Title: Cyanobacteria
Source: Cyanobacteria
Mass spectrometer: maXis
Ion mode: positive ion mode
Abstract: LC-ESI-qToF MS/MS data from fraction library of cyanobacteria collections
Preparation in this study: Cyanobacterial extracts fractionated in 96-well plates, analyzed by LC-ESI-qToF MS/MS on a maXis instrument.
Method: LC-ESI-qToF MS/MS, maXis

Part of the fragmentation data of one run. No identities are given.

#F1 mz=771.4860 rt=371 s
```text
- m=150.0627 i=6.1
- m=207.1047 i=6.1
- m=221.1081 i=7.3
- m=261.1278 i=6.1
- m=309.2086 i=7.2
- m=313.1864 i=6.5
- m=334.2057 i=6.8
- m=335.2014 i=6.9
- m=337.2449 i=6.4
- m=347.1687 i=7.0
- m=361.2295 i=26.8
- m=367.1538 i=6.9
- m=386.2329 i=6.7
- m=389.2610 i=6.4
- m=402.2491 i=7.4
- m=405.2290 i=11.5
- m=409.1922 i=6.1
- m=413.2320 i=7.0
- m=421.1792 i=8.2
- m=433.2605 i=8.2
- m=435.2076 i=6.4
- m=437.2230 i=5.9
- m=439.2797 i=6.1
- m=493.2990 i=6.5
- m=575.3467 i=6.2
- m=637.3143 i=6.1
- m=746.9733 i=5.9
- m=771.4828 i=100.0
```

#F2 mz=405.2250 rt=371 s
```text
- m=129.0768 i=9.5
- m=147.0334 i=11.0
- m=147.1154 i=6.9
- m=155.0827 i=6.9
- m=159.1193 i=8.9
- m=159.9432 i=7.7
- m=175.1223 i=8.8
- m=182.1523 i=10.3
- m=183.1179 i=13.9
- m=190.0910 i=6.9
- m=205.0888 i=7.1
- m=208.1728 i=7.6
- m=216.1852 i=7.2
- m=229.0234 i=7.9
- m=231.1608 i=7.6
- m=231.2092 i=7.6
- m=249.1460 i=7.7
- m=268.0919 i=8.8
- m=273.1074 i=8.1
- m=297.0750 i=8.4
- m=299.2056 i=9.1
- m=303.2284 i=17.9
- m=343.2240 i=7.2
- m=357.1713 i=13.9
- m=361.2297 i=11.9
- m=402.2579 i=10.7
- m=402.3697 i=7.6
- m=405.2247 i=100.0
```

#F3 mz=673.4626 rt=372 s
```text
- m=149.0911 i=5.4
- m=191.0677 i=25.9
- m=192.0696 i=4.9
- m=205.0798 i=2.4
- m=215.1405 i=7.2
- m=216.1084 i=2.7
- m=235.1309 i=29.7
- m=236.1314 i=2.8
- m=245.1092 i=4.7
- m=249.1427 i=2.8
- m=273.1469 i=2.9
- m=275.1173 i=2.7
- m=289.1836 i=2.5
- m=319.2232 i=3.3
- m=333.2068 i=4.0
- m=337.2347 i=71.8
- m=338.2380 i=11.9
- m=341.2079 i=9.5
- m=342.2154 i=4.6
- m=343.2279 i=8.1
- m=357.1732 i=2.9
- m=357.2010 i=4.0
- m=359.2196 i=93.2
- m=360.2213 i=17.9
- m=361.2353 i=100.0
- m=362.2377 i=21.9
- m=371.2057 i=2.5
- m=381.1902 i=2.5
```

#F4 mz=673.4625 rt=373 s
```text
- m=149.0934 i=3.7
- m=190.0987 i=2.8
- m=191.0685 i=15.4
- m=192.0710 i=4.8
- m=216.1074 i=3.3
- m=235.1302 i=22.4
- m=236.1365 i=2.8
- m=245.1129 i=3.9
- m=257.1129 i=3.6
- m=263.1609 i=2.3
- m=274.1917 i=6.1
- m=275.1138 i=3.7
- m=309.1287 i=2.4
- m=337.2346 i=55.1
- m=338.2393 i=9.1
- m=341.2064 i=7.2
- m=343.2264 i=7.4
- m=344.2419 i=3.3
- m=357.1727 i=2.9
- m=357.1998 i=3.6
- m=359.2191 i=65.2
- m=360.2226 i=13.8
- m=361.2363 i=100.0
- m=362.2378 i=23.2
- m=363.2407 i=4.7
- m=375.1899 i=2.2
```

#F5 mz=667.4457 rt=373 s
```text
- m=209.0874 i=22.9
- m=238.0806 i=15.3
- m=239.0960 i=41.3
- m=240.0937 i=13.6
- m=245.1078 i=22.2
- m=255.0758 i=12.5
- m=257.1068 i=53.3
- m=258.1074 i=13.6
- m=259.1253 i=12.4
- m=275.1160 i=34.0
- m=276.1238 i=15.5
- m=303.1458 i=13.1
- m=319.1960 i=12.4
- m=333.2066 i=25.3
- m=335.1923 i=83.4
- m=350.1572 i=12.5
- m=353.1986 i=100.0
- m=354.2046 i=44.4
- m=357.1790 i=19.5
- m=359.2161 i=19.3
- m=361.2352 i=55.1
- m=365.2009 i=14.4
- m=371.2112 i=83.8
- m=372.2135 i=24.7
- m=385.2316 i=29.4
- m=386.2426 i=25.6
- m=439.2348 i=28.9
- m=535.3338 i=17.1
```

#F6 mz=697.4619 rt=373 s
```text
- m=191.0673 i=8.1
- m=235.1296 i=4.6
- m=253.1590 i=3.6
- m=257.1123 i=4.9
- m=343.2213 i=2.0
- m=359.2190 i=20.6
- m=360.2205 i=4.3
- m=361.2356 i=100.0
- m=362.2365 i=24.9
- m=363.2414 i=3.5
- m=365.2069 i=2.2
- m=381.1994 i=2.6
- m=383.2173 i=9.4
- m=385.2345 i=3.6
```

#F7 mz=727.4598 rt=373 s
```text
- m=97.0761 i=5.7
- m=147.1323 i=4.7
- m=286.1389 i=5.2
- m=288.1860 i=4.7
- m=300.0909 i=5.1
- m=303.1429 i=5.0
- m=305.1734 i=4.9
- m=320.0535 i=4.5
- m=353.1991 i=4.8
- m=357.0281 i=4.6
- m=359.2013 i=5.1
- m=361.2364 i=17.0
- m=362.2351 i=11.0
- m=366.2666 i=4.6
- m=376.7694 i=6.3
- m=385.2343 i=39.3
- m=386.2364 i=18.5
- m=386.3051 i=4.7
- m=387.2391 i=7.7
- m=389.2563 i=5.2
- m=390.2681 i=7.2
- m=394.2432 i=5.2
- m=401.2247 i=4.6
- m=434.1649 i=5.3
- m=461.2474 i=6.8
- m=512.2426 i=4.9
- m=584.3143 i=5.0
- m=727.4589 i=100.0
```

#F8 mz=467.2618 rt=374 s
```text
- m=109.1106 i=9.1
- m=130.0736 i=7.7
- m=147.1058 i=7.9
- m=167.0684 i=9.1
- m=169.1282 i=9.2
- m=173.1185 i=8.0
- m=190.0443 i=8.9
- m=209.1243 i=11.3
- m=210.0376 i=7.5
- m=213.0655 i=7.7
- m=234.0321 i=8.2
- m=234.1204 i=8.2
- m=249.2231 i=8.6
- m=263.1293 i=7.9
- m=275.2361 i=7.7
- m=277.2154 i=8.6
- m=283.1661 i=8.2
- m=285.0769 i=7.5
- m=329.1754 i=7.9
- m=333.2029 i=13.1
- m=353.2065 i=8.7
- m=389.7276 i=8.0
- m=393.1927 i=8.7
- m=421.2576 i=8.6
- m=443.8810 i=9.2
- m=462.2567 i=7.7
- m=465.3531 i=13.4
- m=467.2602 i=100.0
```

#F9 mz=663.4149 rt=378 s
```text
- m=193.1109 i=12.5
- m=199.0658 i=14.6
- m=211.0646 i=32.2
- m=223.0971 i=16.2
- m=229.0752 i=22.6
- m=239.0950 i=18.5
- m=243.0938 i=26.5
- m=247.0823 i=14.4
- m=257.1038 i=12.7
- m=320.2296 i=13.5
- m=331.1592 i=14.6
- m=332.1618 i=17.5
- m=333.2008 i=16.4
- m=337.2310 i=14.6
- m=349.1682 i=82.6
- m=349.2283 i=17.7
- m=350.1785 i=25.3
- m=351.2063 i=16.6
- m=353.1956 i=23.6
- m=355.1842 i=100.0
- m=356.1856 i=20.7
- m=357.2006 i=20.3
- m=366.1476 i=15.0
- m=367.1770 i=50.7
- m=368.1781 i=25.3
- m=371.2011 i=16.4
- m=661.3701 i=14.2
- m=661.4401 i=19.9
```

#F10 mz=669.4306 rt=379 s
```text
- m=190.0963 i=6.2
- m=207.0985 i=6.2
- m=209.1124 i=6.2
- m=211.0649 i=12.8
- m=217.0802 i=7.1
- m=222.1163 i=6.2
- m=229.0753 i=18.8
- m=235.0932 i=6.6
- m=247.0812 i=10.5
- m=275.1642 i=11.6
- m=319.2290 i=8.3
- m=333.2027 i=100.0
- m=334.2086 i=19.4
- m=335.1914 i=11.6
- m=337.2374 i=32.5
- m=352.2079 i=6.1
- m=353.2007 i=13.6
- m=354.2035 i=10.7
- m=355.1849 i=48.0
- m=356.1873 i=11.4
- m=357.2029 i=33.1
- m=358.2109 i=16.5
- m=359.2164 i=43.7
- m=360.2238 i=13.8
- m=361.2324 i=16.2
- m=363.2165 i=7.3
- m=364.2155 i=5.7
- m=371.2086 i=7.8
```

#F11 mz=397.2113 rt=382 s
```text
- m=93.0690 i=8.5
- m=107.0848 i=11.4
- m=108.0943 i=9.7
- m=119.0857 i=8.8
- m=122.0986 i=7.6
- m=128.9772 i=8.2
- m=135.0798 i=19.5
- m=149.1014 i=12.9
- m=153.0939 i=8.9
- m=165.1318 i=7.7
- m=167.0992 i=9.2
- m=207.1028 i=22.9
- m=208.1037 i=10.4
- m=223.1277 i=13.7
- m=227.0517 i=12.8
- m=244.0430 i=15.7
- m=249.1470 i=25.1
- m=263.1369 i=14.0
- m=271.1565 i=8.5
- m=337.2368 i=10.0
- m=338.2381 i=23.0
- m=343.2202 i=13.4
- m=361.2350 i=75.9
- m=361.2938 i=8.3
- m=362.2419 i=30.8
- m=363.2411 i=8.9
- m=395.2848 i=8.0
- m=397.2111 i=100.0
```

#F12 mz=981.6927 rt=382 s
```text
- m=199.0628 i=15.3
- m=199.1835 i=11.0
- m=211.0640 i=58.4
- m=229.0742 i=59.5
- m=245.0680 i=11.0
- m=247.0892 i=13.4
- m=335.1901 i=44.2
- m=336.1946 i=32.3
- m=341.2010 i=17.0
- m=351.1924 i=13.8
- m=353.1977 i=77.4
- m=354.1966 i=10.8
- m=357.1558 i=11.2
- m=359.2144 i=31.9
- m=369.1873 i=16.2
- m=371.1733 i=13.2
- m=371.2132 i=27.1
- m=383.1743 i=30.8
- m=507.3017 i=22.8
- m=508.3181 i=13.6
- m=555.3083 i=10.8
- m=631.4266 i=20.3
- m=667.4478 i=100.0
- m=668.4498 i=46.5
- m=669.4514 i=12.9
- m=673.4564 i=16.4
- m=978.5164 i=11.8
- m=979.5358 i=11.2
```

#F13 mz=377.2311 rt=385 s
```text
- m=120.0097 i=5.7
- m=135.1151 i=7.5
- m=137.0933 i=5.6
- m=143.0951 i=6.8
- m=167.9725 i=5.6
- m=173.0217 i=6.5
- m=195.1261 i=5.3
- m=201.1264 i=6.5
- m=207.0916 i=8.9
- m=223.1291 i=14.1
- m=224.1330 i=8.3
- m=229.0927 i=5.3
- m=248.1309 i=5.9
- m=260.2414 i=6.8
- m=263.1663 i=7.2
- m=265.1898 i=5.2
- m=273.1863 i=5.3
- m=278.1560 i=10.0
- m=279.1582 i=20.2
- m=279.2304 i=7.6
- m=280.1582 i=5.1
- m=289.1517 i=9.4
- m=303.2330 i=6.7
- m=307.1584 i=6.1
- m=320.6805 i=5.3
- m=359.2277 i=7.3
- m=375.2502 i=100.0
- m=377.2294 i=32.4
```

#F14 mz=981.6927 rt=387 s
```text
- m=211.0644 i=48.8
- m=212.0656 i=13.0
- m=215.0555 i=12.6
- m=217.0787 i=8.7
- m=223.0628 i=9.8
- m=229.0760 i=85.5
- m=230.0795 i=10.0
- m=247.0856 i=19.8
- m=335.1887 i=100.0
- m=336.1945 i=15.0
- m=341.2054 i=15.1
- m=353.1999 i=92.7
- m=354.2033 i=17.5
- m=355.1865 i=11.0
- m=359.2163 i=43.9
- m=367.1788 i=9.0
- m=371.2113 i=37.9
- m=383.1754 i=30.5
- m=384.1765 i=13.4
- m=507.2982 i=48.1
- m=508.3025 i=14.4
- m=631.4164 i=24.8
- m=632.4175 i=8.9
- m=649.4439 i=11.9
- m=667.4455 i=74.6
- m=668.4493 i=43.5
- m=669.4500 i=9.8
- m=673.4635 i=30.9
```

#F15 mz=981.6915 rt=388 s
```text
- m=199.0661 i=7.2
- m=211.0647 i=57.8
- m=212.0674 i=7.2
- m=217.0792 i=9.3
- m=229.0748 i=81.3
- m=241.0758 i=7.6
- m=247.0855 i=32.1
- m=335.1894 i=100.0
- m=336.1937 i=16.4
- m=337.1929 i=9.9
- m=341.2071 i=20.3
- m=353.1993 i=89.5
- m=354.2032 i=24.3
- m=355.1870 i=10.7
- m=359.2176 i=51.3
- m=360.2216 i=7.5
- m=371.2082 i=28.6
- m=372.2167 i=7.9
- m=383.1762 i=30.1
- m=384.1731 i=8.2
- m=507.2967 i=36.9
- m=508.3033 i=25.3
- m=525.3123 i=8.8
- m=649.4255 i=8.1
- m=667.4437 i=87.5
- m=668.4498 i=30.4
- m=669.4487 i=14.0
- m=673.4620 i=30.5
```

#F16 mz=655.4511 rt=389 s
```text
- m=153.0470 i=5.4
- m=207.0994 i=100.0
- m=208.1040 i=19.7
- m=229.1014 i=5.5
- m=251.0515 i=5.2
- m=302.2250 i=5.7
- m=319.2247 i=19.0
- m=332.1281 i=5.9
- m=337.2350 i=88.2
- m=338.2370 i=61.1
- m=339.1898 i=8.9
- m=339.2433 i=23.8
- m=341.2052 i=33.5
- m=342.2058 i=9.8
- m=343.2229 i=13.8
- m=344.2298 i=5.7
- m=356.2384 i=5.3
- m=359.1782 i=5.5
- m=359.2186 i=13.0
- m=361.2381 i=11.0
- m=363.2502 i=28.0
- m=371.1577 i=5.4
- m=375.2511 i=7.6
- m=394.2111 i=5.3
- m=454.2340 i=5.8
- m=474.2845 i=5.4
- m=487.1831 i=5.3
- m=653.3057 i=6.0
```

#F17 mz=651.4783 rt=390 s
```text
- m=137.0931 i=3.1
- m=175.0742 i=3.3
- m=189.1453 i=3.2
- m=195.0341 i=3.6
- m=205.8845 i=3.5
- m=207.0990 i=53.1
- m=208.1007 i=10.9
- m=315.2119 i=3.1
- m=319.2218 i=6.7
- m=321.1971 i=3.4
- m=332.1535 i=3.3
- m=333.1989 i=3.6
- m=335.1842 i=7.1
- m=336.2356 i=3.7
- m=337.2344 i=100.0
- m=338.2375 i=22.9
- m=339.2390 i=4.9
- m=341.2071 i=7.5
- m=353.2027 i=5.5
- m=355.2399 i=4.7
- m=359.2180 i=3.8
- m=371.2178 i=3.6
- m=376.2708 i=3.1
- m=501.3415 i=3.4
- m=508.3025 i=6.9
- m=608.9835 i=3.5
- m=630.3253 i=3.1
- m=631.4217 i=3.1
```

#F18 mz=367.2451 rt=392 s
```text
- m=121.1000 i=4.6
- m=151.1496 i=4.9
- m=155.0800 i=5.1
- m=159.0808 i=4.7
- m=171.1026 i=4.3
- m=175.1484 i=4.3
- m=204.1376 i=4.1
- m=213.9696 i=3.9
- m=217.0490 i=3.8
- m=220.9366 i=4.7
- m=225.0710 i=3.8
- m=237.2181 i=3.8
- m=240.2717 i=4.0
- m=279.1390 i=4.1
- m=287.1967 i=16.6
- m=288.1982 i=6.9
- m=292.0262 i=4.4
- m=305.2112 i=3.8
- m=305.2355 i=3.9
- m=311.1997 i=6.5
- m=311.6915 i=4.5
- m=323.7058 i=5.3
- m=327.1992 i=7.5
- m=349.2114 i=4.3
- m=364.2647 i=4.2
- m=365.1368 i=8.6
- m=365.2306 i=7.2
- m=367.2448 i=100.0
```

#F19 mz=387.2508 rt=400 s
```text
- m=135.1174 i=4.5
- m=136.0559 i=5.2
- m=173.1420 i=4.6
- m=174.1307 i=4.7
- m=175.0710 i=7.8
- m=192.9938 i=4.7
- m=204.1038 i=4.4
- m=209.1156 i=5.1
- m=215.1009 i=6.7
- m=221.1321 i=4.3
- m=223.0897 i=4.3
- m=224.2386 i=4.4
- m=238.8365 i=4.2
- m=257.1122 i=22.4
- m=258.1198 i=6.4
- m=260.1258 i=4.1
- m=287.1564 i=5.1
- m=302.1907 i=5.2
- m=309.2441 i=4.1
- m=315.1200 i=4.0
- m=321.9147 i=5.2
- m=326.1492 i=4.3
- m=331.2214 i=6.4
- m=343.2829 i=4.7
- m=357.2073 i=4.1
- m=385.1728 i=7.8
- m=385.2389 i=12.6
- m=387.2505 i=100.0
```

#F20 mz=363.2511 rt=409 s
```text
- m=134.1104 i=7.4
- m=137.0698 i=7.8
- m=149.0542 i=10.0
- m=149.0925 i=10.0
- m=150.0654 i=25.4
- m=167.0668 i=17.6
- m=175.1084 i=13.4
- m=217.1563 i=82.0
- m=218.1590 i=15.6
- m=223.1330 i=9.6
- m=234.1573 i=28.7
- m=235.1302 i=100.0
- m=236.1335 i=11.0
- m=241.2289 i=7.4
- m=243.2081 i=6.7
- m=247.1690 i=6.8
- m=263.1664 i=7.3
- m=275.1615 i=39.8
- m=286.3105 i=11.5
- m=292.1690 i=6.9
- m=294.1746 i=8.4
- m=305.2410 i=6.0
- m=306.1437 i=7.1
- m=345.2424 i=9.7
- m=361.1080 i=7.5
- m=361.1783 i=7.2
- m=361.2373 i=18.4
- m=363.2512 i=95.5
```

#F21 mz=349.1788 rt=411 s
```text
- m=112.1182 i=5.1
- m=119.0847 i=5.6
- m=128.1579 i=7.1
- m=147.1164 i=6.4
- m=189.1616 i=5.6
- m=192.0880 i=7.5
- m=199.1664 i=6.8
- m=213.0535 i=6.3
- m=216.9375 i=6.0
- m=221.1516 i=6.5
- m=233.0462 i=5.7
- m=235.1278 i=17.2
- m=236.1310 i=6.1
- m=247.1783 i=6.5
- m=258.1646 i=6.4
- m=261.1439 i=6.1
- m=264.1661 i=6.3
- m=266.9195 i=6.0
- m=285.2738 i=7.1
- m=298.1903 i=7.2
- m=301.2126 i=12.4
- m=309.2028 i=86.9
- m=310.2031 i=11.4
- m=329.2448 i=6.5
- m=347.1282 i=5.6
- m=347.1725 i=9.9
- m=347.2475 i=5.6
- m=349.1773 i=100.0
```

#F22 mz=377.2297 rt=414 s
```text
- m=48.9949 i=1.0
- m=95.0881 i=0.9
- m=109.0606 i=0.9
- m=147.0211 i=1.2
- m=163.1479 i=0.9
- m=208.1179 i=1.2
- m=215.1240 i=1.0
- m=221.1555 i=2.3
- m=223.1305 i=1.5
- m=227.2045 i=1.0
- m=237.2181 i=1.2
- m=239.1562 i=1.0
- m=241.1331 i=1.0
- m=248.1619 i=1.9
- m=265.0792 i=1.0
- m=275.1268 i=1.0
- m=279.1689 i=1.3
- m=288.1282 i=1.2
- m=309.2038 i=24.0
- m=310.2079 i=10.1
- m=311.2030 i=1.2
- m=319.2062 i=1.1
- m=335.2170 i=20.4
- m=336.2227 i=9.0
- m=337.2315 i=1.6
- m=353.2284 i=1.2
- m=375.2466 i=1.4
- m=377.2305 i=100.0
```

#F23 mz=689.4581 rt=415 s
```text
- m=335.2201 i=12.9
- m=336.2224 i=2.5
- m=377.2304 i=100.0
- m=378.2333 i=29.9
- m=379.2359 i=6.6
```

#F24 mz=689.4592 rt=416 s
```text
- m=335.2174 i=10.7
- m=336.2231 i=4.2
- m=377.2298 i=100.0
- m=378.2323 i=25.9
- m=379.2384 i=4.5
```

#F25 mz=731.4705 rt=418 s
```text
- m=122.0719 i=8.2
- m=179.0359 i=9.0
- m=195.0060 i=8.4
- m=239.1219 i=10.2
- m=241.0678 i=11.2
- m=265.1014 i=9.6
- m=317.1817 i=9.2
- m=340.2318 i=12.4
- m=347.1868 i=8.4
- m=358.2163 i=8.4
- m=361.2323 i=9.4
- m=377.2277 i=100.0
- m=383.2121 i=9.4
- m=387.2080 i=8.8
- m=391.2365 i=10.6
- m=392.2804 i=8.4
- m=400.1001 i=9.6
- m=404.3214 i=9.8
- m=405.2401 i=9.4
- m=419.2082 i=9.6
- m=423.2684 i=9.4
- m=469.2605 i=9.4
- m=472.2314 i=8.4
- m=473.0707 i=8.4
- m=532.2289 i=8.8
- m=721.2947 i=10.6
- m=727.4554 i=25.0
- m=728.4581 i=11.8
```

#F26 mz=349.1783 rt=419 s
```text
- m=91.0542 i=14.9
- m=111.1236 i=7.2
- m=119.0892 i=8.3
- m=130.0869 i=7.3
- m=131.0830 i=7.8
- m=146.1078 i=8.7
- m=156.1125 i=8.5
- m=163.0816 i=7.4
- m=167.1130 i=8.5
- m=177.1159 i=7.7
- m=189.1647 i=8.4
- m=200.1478 i=7.2
- m=200.1731 i=7.3
- m=205.1652 i=7.2
- m=221.1524 i=7.3
- m=236.2104 i=8.4
- m=245.1523 i=7.3
- m=249.1836 i=7.8
- m=250.2131 i=7.2
- m=297.2183 i=7.3
- m=309.2012 i=52.7
- m=310.2054 i=10.1
- m=329.2429 i=34.3
- m=330.2508 i=11.6
- m=346.2475 i=13.4
- m=346.3051 i=8.8
- m=347.2591 i=29.1
- m=349.1790 i=100.0
```

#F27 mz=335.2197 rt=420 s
```text
- m=105.0709 i=7.7
- m=119.0913 i=7.2
- m=125.1634 i=6.3
- m=137.0955 i=6.1
- m=139.9556 i=6.1
- m=152.1129 i=5.6
- m=165.0448 i=6.0
- m=169.0187 i=5.7
- m=191.1047 i=5.6
- m=193.1301 i=5.7
- m=195.1037 i=5.4
- m=197.1525 i=8.8
- m=204.7923 i=8.0
- m=217.0843 i=7.3
- m=222.1258 i=6.0
- m=243.1680 i=6.1
- m=248.1714 i=7.8
- m=250.1537 i=6.5
- m=255.1106 i=5.4
- m=263.1975 i=5.6
- m=271.1242 i=5.7
- m=273.1804 i=15.6
- m=291.2004 i=11.2
- m=319.2273 i=7.4
- m=333.1518 i=9.6
- m=333.2403 i=87.4
- m=333.3444 i=6.1
- m=335.2198 i=100.0
```

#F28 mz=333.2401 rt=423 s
```text
- m=105.0744 i=15.1
- m=117.0716 i=6.4
- m=119.0937 i=6.2
- m=122.1098 i=10.6
- m=133.1038 i=8.1
- m=135.1152 i=7.0
- m=140.8921 i=6.8
- m=140.9819 i=8.9
- m=151.0179 i=7.0
- m=163.1432 i=6.5
- m=165.1243 i=6.7
- m=175.1506 i=7.9
- m=177.9864 i=7.5
- m=199.8585 i=7.0
- m=221.1590 i=6.2
- m=234.1694 i=8.5
- m=245.1494 i=6.4
- m=265.9684 i=6.8
- m=277.1382 i=7.5
- m=277.2111 i=7.9
- m=287.1736 i=7.5
- m=297.2708 i=8.5
- m=313.2472 i=7.6
- m=317.0771 i=6.7
- m=331.1353 i=6.4
- m=331.2214 i=30.0
- m=331.2610 i=23.3
- m=333.2423 i=100.0
```

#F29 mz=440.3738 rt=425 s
```text
- m=139.0365 i=8.4
- m=149.1330 i=8.2
- m=151.0739 i=7.4
- m=155.0008 i=8.4
- m=169.1067 i=10.1
- m=170.0916 i=8.9
- m=175.1116 i=7.6
- m=177.1255 i=7.2
- m=193.1102 i=10.9
- m=195.1344 i=8.1
- m=201.0897 i=7.6
- m=208.1238 i=8.4
- m=237.9607 i=8.9
- m=242.0738 i=7.7
- m=249.1507 i=8.7
- m=291.1667 i=7.7
- m=298.1804 i=10.8
- m=324.3244 i=7.2
- m=324.3760 i=8.9
- m=325.1005 i=7.4
- m=327.1626 i=9.2
- m=335.1915 i=8.6
- m=359.2237 i=8.4
- m=371.2193 i=8.7
- m=383.2326 i=7.7
- m=437.2314 i=15.5
- m=438.2798 i=9.1
- m=440.3731 i=100.0
```

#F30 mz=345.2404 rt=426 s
```text
- m=91.0505 i=7.6
- m=105.1310 i=8.8
- m=131.0831 i=7.3
- m=143.0687 i=6.7
- m=147.0742 i=10.5
- m=148.1090 i=8.0
- m=155.0354 i=7.5
- m=159.1109 i=7.6
- m=166.1280 i=9.6
- m=174.1384 i=6.7
- m=187.1470 i=7.6
- m=197.1354 i=9.8
- m=225.1632 i=8.0
- m=243.2082 i=9.8
- m=281.2277 i=10.9
- m=284.2630 i=6.7
- m=305.1347 i=7.3
- m=305.2564 i=6.9
- m=306.1994 i=6.9
- m=307.1320 i=17.6
- m=309.1878 i=8.0
- m=315.2148 i=9.9
- m=318.2469 i=7.6
- m=324.1422 i=5.9
- m=327.2316 i=6.7
- m=327.2784 i=10.1
- m=343.2241 i=10.3
- m=345.2381 i=100.0
```
